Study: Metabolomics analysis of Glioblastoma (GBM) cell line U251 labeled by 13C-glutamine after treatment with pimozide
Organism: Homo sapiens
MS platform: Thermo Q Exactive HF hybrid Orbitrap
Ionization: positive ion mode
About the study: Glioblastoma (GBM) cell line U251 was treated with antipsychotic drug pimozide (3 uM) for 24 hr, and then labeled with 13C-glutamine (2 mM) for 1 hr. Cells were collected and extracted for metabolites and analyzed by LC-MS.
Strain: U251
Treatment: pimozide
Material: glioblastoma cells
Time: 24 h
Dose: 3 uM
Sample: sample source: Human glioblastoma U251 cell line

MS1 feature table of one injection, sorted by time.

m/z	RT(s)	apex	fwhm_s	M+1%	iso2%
442.336	1044	1.5e5	7	27	-
191.164	1045	1.0e6	4	10	-
208.190	1045	1.6e5	3	-	-
300.180	1046	5.6e5	5	17	-
305.135	1046	1.5e5	4	-	-
223.133	1046	2.4e5	5	-	-
239.164	1046	4.6e5	3	14	-
158.154	1047	4.2e5	4	10	-
343.114	1047	2.1e5	6	18	-
327.141	1047	5.7e5	6	15	-
285.203	1048	3.6e5	3	-	-
297.169	1048	1.9e5	4	16	-
257.222	1049	5.2e5	2	16	-
172.169	1050	2.6e5	3	12	-
241.143	1050	1.6e5	3	-	-
286.164	1050	1.5e5	4	17	-
187.126	1051	9.0e5	3	13	4
322.185	1051	5.1e5	3	-	-
269.174	1051	2.0e5	15	-	-
336.201	1051	1.7e5	5	-	-
368.263	1052	4.3e5	5	-	-
341.156	1052	1.5e5	6	-	-
272.185	1052	2.9e5	3	17	-
219.174	1053	1.0e6	7	16	-
332.188	1053	5.7e5	6	19	-
351.177	1053	2.1e5	5	-	-
84.081	1054	2.6e5	121	-	-
237.148	1054	3.4e5	5	13	-
401.178	1054	3.0e5	4	20	-
304.175	1055	1.9e5	6	21	-
167.143	1056	5.8e5	3	12	-
123.117	1056	2.6e5	4	-	-
169.122	1056	2.2e5	5	-	-
207.135	1056	2.1e5	3	-	-
265.177	1056	1.6e5	5	-	-
185.153	1056	7.0e5	3	13	-
239.127	1057	9.3e5	3	14	-
163.075	1057	7.0e5	3	11	-
235.180	1057	6.0e5	2	16	-
218.154	1057	1.9e5	2	-	-
227.164	1058	2.2e5	3	-	-
121.101	1059	7.5e5	3	-	-
203.143	1059	2.4e5	2	15	-
221.153	1059	1.2e6	2	15	-
181.122	1059	8.7e5	3	12	-
139.112	1059	3.6e5	3	11	-
199.180	1059	3.5e5	2	12	-
69.045	1059	3.4e5	8	-	-
246.170	1059	1.9e5	5	-	-
158.154	1060	9.8e5	3	11	-
87.044	1060	8.7e5	2	2	-
288.216	1060	3.7e5	6	-	-
222.169	1060	8.6e5	3	-	-
227.125	1060	4.4e5	3	9	-
285.169	1063	2.4e5	5	-	-
307.096	1063	1.5e5	2	-	-
380.227	1063	1.6e5	6	-	-
385.183	1063	4.1e5	5	-	-
293.172	1063	7.4e5	6	16	-
271.190	1063	4.3e5	6	-	-
235.191	1063	1.6e5	2	-	-
255.159	1064	3.6e5	4	9	-
316.211	1064	1.6e5	9	18	-
172.169	1064	2.7e5	2	-	-
277.141	1064	1.6e5	3	15	-
149.023	1064	4.0e5	3	10	-
242.174	1064	1.7e5	3	-	-
267.060	1064	1.6e5	2	-	-
223.096	1065	1.6e5	2	14	-
251.127	1065	5.6e5	3	-	-
223.169	1065	3.9e5	3	-	-
233.117	1065	1.6e5	3	-	-
311.146	1065	2.3e5	4	-	-
163.111	1066	2.1e5	3	12	-
343.294	1068	2.3e5	2	23	-
276.180	1069	1.7e5	3	-	-
69.045	1069	3.4e5	15	-	-
296.242	1069	1.8e5	2	19	-
268.188	1071	1.7e5	6	-	-
211.169	1071	2.2e5	6	17	-
225.148	1071	2.1e5	6	-	-
266.151	1071	4.6e5	5	-	-
255.195	1071	2.3e5	3	-	-
193.158	1071	2.3e5	6	15	-
172.169	1072	1.6e5	4	-	-
340.268	1072	3.3e5	2	20	-
260.167	1072	2.8e5	10	-	-
243.099	1073	1.8e5	2	-	-
109.101	1075	4.6e5	4	9	-
274.201	1075	8.5e5	3	15	-
292.175	1075	1.8e5	2	-	-
272.185	1076	3.2e5	3	16	-
158.154	1076	8.1e5	4	10	-
221.153	1077	7.6e5	3	14	-
163.112	1077	3.3e5	3	13	-
279.093	1077	3.6e5	2	22	-
297.181	1078	4.6e5	2	-	-
274.274	1079	3.3e5	8	19	-
309.209	1079	2.0e5	5	-	-
281.173	1079	2.4e5	15	17	-
240.195	1080	2.0e5	2	16	-
204.138	1080	3.8e5	2	-	-
290.268	1080	2.7e5	4	20	-
295.189	1080	2.1e5	13	-	-
249.112	1080	2.3e5	2	14	-
156.138	1080	7.3e5	477	-	-
74.096	1080	3.1e5	89	-	-
353.229	1080	1.8e5	3	-	-
92.037	1080	1.7e5	6	-	-
272.222	1082	3.0e5	2	15	-
183.138	1083	1.6e5	7	-	-
236.164	1084	1.0e6	3	15	-
310.200	1085	2.1e5	2	15	-
338.217	1086	1.7e5	4	-	-
145.122	1087	5.2e5	2	8	-
127.111	1087	4.6e5	3	9	-
253.177	1087	4.5e5	3	13	-
265.143	1087	1.5e5	3	-	-
141.091	1087	2.6e5	3	-	-
284.185	1087	1.9e5	3	-	-
231.195	1087	5.8e5	2	-	-
277.140	1087	5.2e5	3	17	-
286.201	1087	2.5e5	4	-	-
299.122	1087	2.1e5	2	17	-
293.114	1087	1.5e5	2	-	-
123.080	1088	1.2e6	4	5	-
69.045	1088	3.7e5	16	-	-
181.122	1088	2.8e5	3	14	-
263.164	1089	6.3e5	2	16	-
186.221	1090	6.5e5	15	14	-
267.195	1090	2.9e5	2	14	-
318.190	1091	2.7e5	5	-	-
251.163	1091	1.6e5	8	-	-
225.148	1091	1.1e6	3	14	-
282.206	1091	8.0e5	2	17	-
199.169	1092	4.1e5	3	13	-
283.190	1094	3.2e5	5	14	-
300.217	1095	1.7e5	8	-	-
266.232	1096	5.9e5	4	16	-
241.179	1096	4.3e5	5	13	-
271.188	1096	2.9e5	5	-	-
258.206	1096	2.4e5	4	14	-
342.190	1096	1.5e5	2	-	-
197.117	1096	3.7e5	3	12	-
233.174	1096	2.3e5	2	13	-
137.096	1097	2.1e5	4	-	-
346.221	1097	2.6e5	4	21	-
156.120	1098	1.7e5	22	-	-
171.138	1098	6.7e5	2	10	-
299.182	1098	9.0e5	2	17	-
277.200	1098	7.5e5	2	14	-
183.138	1102	2.1e5	3	10	-
302.195	1102	2.4e5	4	18	-
226.122	1104	3.9e5	2	23	-
267.194	1105	1.6e5	5	-	-
198.185	1106	2.1e5	3	13	-
235.132	1107	1.1e6	5	16	-
274.201	1108	3.6e5	5	16	-
253.179	1109	5.8e5	9	-	-
177.054	1109	3.0e5	3	11	-
223.096	1109	2.6e5	3	14	-
149.023	1109	4.5e5	3	9	-
277.200	1109	1.6e5	2	-	-
171.138	1109	1.6e5	2	12	-
294.227	1109	2.9e5	2	-	-
299.182	1109	2.5e5	2	-	-
186.185	1111	2.2e5	3	12	-
338.252	1111	1.7e5	3	21	-
217.122	1112	2.2e5	3	18	-
237.148	1114	1.7e5	4	17	-
197.153	1115	6.3e5	2	13	-
121.101	1115	3.0e5	4	10	-
139.111	1115	2.3e5	3	-	-
327.007	1115	1.0e6	4	10	95
331.001	1116	3.3e5	4	-	-
139.988	1117	1.9e5	64	-	-
311.183	1118	2.4e5	3	19	-
209.153	1118	1.1e6	3	14	-
179.106	1118	2.8e5	3	12	-
196.169	1119	3.6e5	2	12	-
413.057	1119	2.6e5	2	-	-
237.184	1121	6.4e5	4	16	-
277.177	1121	4.0e5	4	17	-
272.221	1121	8.8e5	4	18	-
200.996	1122	1.7e5	90	-	-
398.240	1123	5.8e5	2	29	-
199.001	1123	4.3e5	81	-	-
407.301	1123	2.3e5	2	27	-
421.316	1123	5.2e5	2	26	-
210.185	1123	4.3e5	3	16	-
184.985	1123	2.3e5	85	-	-
362.216	1123	1.9e5	4	-	-
228.195	1123	8.7e5	3	15	-
99.512	1123	1.6e5	54	-	-
387.192	1124	1.0e6	2	20	-
309.205	1124	3.2e5	4	-	-
157.974	1124	2.2e5	88	-	-
425.148	1124	1.9e5	2	22	-
344.243	1124	1.5e5	4	25	-
404.219	1124	5.9e5	2	24	-
269.209	1124	2.8e5	3	16	-
270.315	1124	2.0e5	3	23	-
186.185	1125	2.0e5	3	-	-
213.185	1125	7.6e5	3	14	-
208.169	1125	1.6e5	3	-	-
235.167	1125	1.5e5	7	-	-
230.211	1126	1.9e5	2	-	-
346.221	1126	1.5e5	4	21	-
468.308	1128	1.7e5	2	27	-
311.182	1130	2.0e5	3	-	-
230.247	1130	4.8e5	10	-	-
437.192	1130	2.8e5	3	30	5
231.137	1130	1.6e5	2	18	-
432.237	1130	8.2e5	3	26	5
415.211	1130	3.4e5	3	28	-
460.268	1130	1.5e5	2	29	-
301.164	1131	8.2e5	3	15	-
113.059	1131	8.3e5	3	4	-
323.146	1131	6.9e5	3	19	-
279.195	1131	1.8e5	3	-	-
200.237	1132	2.4e5	15	-	-
297.205	1132	1.5e5	9	-	-
111.020	1134	1.9e5	54	-	-
200.201	1138	1.7e5	2	15	-
241.177	1138	3.2e5	3	14	-
219.195	1138	2.2e5	2	11	-
320.183	1139	1.5e5	2	16	-
330.263	1139	1.5e5	6	22	-
335.218	1139	4.5e5	5	-	-
313.236	1139	2.4e5	5	20	-
263.221	1140	1.9e5	2	-	-
280.248	1140	2.8e5	2	-	-
253.179	1140	1.7e5	4	-	-
225.185	1141	3.0e5	3	14	-
269.172	1141	5.6e5	2	15	-
74.096	1142	3.2e5	27	-	-
308.243	1142	2.2e5	2	-	-
313.198	1142	2.1e5	2	18	-
197.153	1142	1.9e5	6	13	-
307.224	1143	1.8e5	5	13	-
251.164	1143	2.0e5	6	-	-
310.201	1144	1.1e6	2	19	2
326.195	1144	1.6e5	2	21	-
198.185	1145	4.6e5	3	-	-
337.234	1148	2.5e5	3	-	-
332.279	1148	3.3e5	3	20	-
383.167	1148	1.6e5	4	20	-
265.216	1149	2.2e5	2	16	-
191.179	1149	3.9e5	3	17	-
283.226	1149	2.6e5	3	16	-
195.101	1149	3.0e5	3	12	-
272.258	1149	2.6e5	2	18	-
151.148	1149	1.7e5	2	-	-
376.305	1151	1.9e5	3	24	-
74.096	1151	3.2e5	12	-	-
298.200	1153	3.7e5	2	17	-
337.104	1154	8.7e5	2	19	3
149.059	1155	1.9e5	2	-	-
332.148	1155	1.5e5	2	-	-
298.346	1156	2.7e5	4	23	-
200.201	1158	2.4e5	2	15	-
307.188	1158	1.6e5	9	20	-
378.211	1159	1.7e5	2	20	-
283.226	1162	2.0e5	6	16	-
214.216	1164	8.5e5	3	13	-
228.268	1166	3.7e5	18	16	-
145.122	1166	1.7e5	3	-	-
289.237	1166	1.9e5	3	-	-
303.154	1166	1.9e5	2	17	-
354.284	1168	1.2e6	2	20	-
317.268	1168	2.4e5	2	20	-
269.163	1168	1.7e5	2	27	24
92.037	1168	1.6e5	2	-	-
253.179	1169	1.6e5	3	17	-
149.023	1170	2.8e5	2	9	-
251.127	1170	3.2e5	2	17	-
332.330	1172	8.8e5	6	27	3
229.169	1172	1.5e5	28	-	-
255.193	1173	1.5e5	3	13	-
294.263	1174	2.0e5	3	-	-
241.216	1174	2.7e5	3	14	-
295.226	1175	3.7e5	3	17	-
309.205	1176	2.9e5	6	-	-
219.195	1177	4.9e5	3	12	-
236.222	1177	3.6e5	3	14	-
200.201	1177	9.5e5	3	13	-
325.200	1177	2.4e5	2	18	-
327.077	1180	1.0e6	2	20	3
344.103	1180	2.1e5	2	20	-
372.135	1180	2.0e5	2	22	-
349.059	1180	1.6e5	2	21	-
497.343	1182	2.3e5	3	-	-
496.339	1182	8.4e5	3	-	-
326.377	1182	1.7e5	5	25	-
258.279	1185	1.7e5	15	-	-
98.984	1186	1.9e5	4	-	-
289.153	1186	1.7e5	3	25	-
162.907	1187	1.6e5	110	-	-
314.268	1188	4.7e5	3	20	-
319.224	1188	4.7e5	3	22	-
342.299	1188	2.0e5	3	-	-
214.216	1188	3.0e5	2	14	-
347.124	1189	4.7e5	2	23	-
179.085	1189	1.6e5	2	17	-
207.116	1189	2.9e5	2	16	-
370.200	1189	1.9e5	2	27	-
342.169	1189	1.5e5	2	-	-
255.243	1191	2.4e5	2	15	-
235.169	1193	5.2e5	2	15	-
109.101	1194	3.3e5	4	8	-
303.252	1194	2.3e5	3	19	-
249.184	1195	3.7e5	2	18	-
365.135	1195	3.3e5	2	-	-
522.355	1196	3.0e5	4	-	-
322.237	1198	4.8e5	2	17	-
221.117	1198	4.2e5	2	11	-
284.331	1198	2.1e5	14	-	-
315.135	1198	1.8e5	2	18	-
360.361	1198	2.2e5	7	30	-
255.231	1198	3.0e5	4	-	-
277.213	1199	1.5e5	4	-	-
200.201	1200	6.3e5	2	13	-
377.265	1200	1.6e5	5	-	-
221.153	1204	7.6e5	4	16	-
163.075	1204	6.5e5	5	-	-
343.153	1204	6.2e5	5	23	-
269.209	1204	2.6e5	4	16	-
360.180	1205	5.1e5	5	23	4
308.279	1205	5.8e5	4	19	-
291.252	1205	2.4e5	3	19	-
322.294	1205	5.2e5	4	20	-
421.232	1205	4.9e5	2	21	5
305.268	1205	2.2e5	4	16	-
352.305	1205	1.7e5	4	-	-
267.231	1206	3.0e5	3	21	-
358.200	1207	6.4e5	3	23	-
362.925	1207	4.0e5	58	-	-
356.279	1207	1.1e6	2	21	3
91.054	1207	7.0e5	2	8	-
205.086	1207	5.1e5	2	14	-
400.305	1207	3.7e5	2	26	-
361.234	1207	2.6e5	2	23	-
444.332	1207	2.5e5	2	28	-
214.216	1208	1.0e6	2	14	-
261.242	1209	1.7e5	3	14	-
283.224	1209	1.9e5	4	18	-
411.093	1214	1.5e5	2	-	-
383.203	1214	1.6e5	2	20	-
286.273	1216	8.8e5	3	20	1
74.096	1217	4.0e5	102	-	-
430.913	1217	2.8e5	54	-	-
216.922	1218	3.2e5	326	-	-
240.967	1218	2.6e5	64	-	-
205.086	1218	1.0e6	2	12	-
158.964	1218	3.8e5	85	-	-
294.938	1218	2.6e5	71	-	-
74.060	1220	2.0e5	3	-	-
235.169	1222	2.4e5	2	13	-
74.060	1225	2.1e5	37	-	-
441.404	1225	2.5e5	2	29	-
252.232	1226	4.6e5	3	16	-
242.284	1226	2.2e5	21	-	-
312.362	1226	2.2e5	18	-	-
271.245	1226	1.6e5	3	-	-
270.242	1227	8.3e5	3	-	-
351.213	1227	2.7e5	2	18	-
355.245	1227	2.5e5	2	19	-
350.289	1227	2.4e5	2	23	-
311.219	1228	2.1e5	2	19	-
369.124	1231	5.1e5	3	23	-
386.151	1231	2.6e5	3	23	-
322.294	1235	2.1e5	4	20	-
283.224	1235	1.6e5	4	17	-
113.096	1236	1.5e5	3	-	-
328.263	1237	7.1e5	2	24	-
283.263	1237	1.9e5	6	19	-
228.232	1239	7.5e5	5	17	-
370.294	1239	6.5e5	4	18	-
414.321	1239	1.7e5	3	27	-
331.224	1239	1.7e5	3	19	-
375.250	1239	1.5e5	4	22	-
524.371	1241	1.7e5	4	33	-
425.214	1242	3.4e5	2	20	-
403.232	1242	1.6e5	2	28	-
339.288	1242	1.7e5	3	22	-
551.395	1243	2.4e5	2	64	-
529.884	1244	2.0e5	3	36	-
529.382	1245	3.6e5	3	-	-
507.368	1246	6.4e5	3	52	-
485.355	1248	9.1e5	3	53	-
463.342	1249	1.2e6	2	54	-
419.315	1252	5.2e5	3	40	-
297.240	1252	4.1e5	7	-	-
776.568	1253	2.3e5	3	-	-
628.192	1254	2.2e5	7	60	-
732.544	1255	4.3e5	3	41	10
688.517	1256	5.9e5	2	37	9
292.284	1256	1.7e5	6	19	-
644.492	1257	8.5e5	2	35	-
251.046	1258	1.1e6	2	13	-
